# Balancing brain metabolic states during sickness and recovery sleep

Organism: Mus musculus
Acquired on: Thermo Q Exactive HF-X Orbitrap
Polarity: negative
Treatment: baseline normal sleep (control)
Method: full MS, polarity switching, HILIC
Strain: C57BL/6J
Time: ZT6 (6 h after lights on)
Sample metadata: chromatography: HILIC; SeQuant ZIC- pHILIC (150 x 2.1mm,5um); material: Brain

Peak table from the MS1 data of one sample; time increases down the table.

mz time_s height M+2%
219.1752 859 2.7e6 -
174.9506 859 8.0e5 -
350.9103 859 4.3e5 -
84.0090 860 1.7e6 -
174.9382 860 1.1e6 -
93.0012 860 8.3e5 -
350.8674 860 2.4e5 -
80.9650 860 1.7e5 -
129.0920 861 2.4e6 -
350.9081 861 5.0e5 -
626.8395 861 2.5e5 -
174.9522 862 1.5e6 -
890.7868 862 3.0e5 -
93.0345 863 3.9e6 -
174.9367 863 8.8e5 -
89.0243 865 1.3e6 -
80.9650 866 2.0e5 -
174.9760 867 8.4e5 -
219.1752 868 2.4e6 -
248.8867 868 1.3e5 -
143.1076 869 3.4e6 -
73.0294 869 2.3e6 -
87.0450 870 3.3e6 -
174.9695 870 2.5e5 -
129.0919 871 2.5e6 -
174.9610 871 1.2e6 -
166.9935 871 8.8e5 -
174.9478 871 3.2e5 -
156.9293 871 2.8e5 -
350.9370 871 1.8e5 -
171.1390 872 1.5e6 -
174.9746 872 1.0e6 -
156.9496 872 3.4e5 -
156.9615 872 3.2e5 -
84.0090 874 1.7e6 -
115.0399 874 9.4e5 -
89.0243 874 9.3e5 -
174.9389 874 7.2e5 -
94.9902 877 3.1e6 -
89.0243 877 1.2e6 -
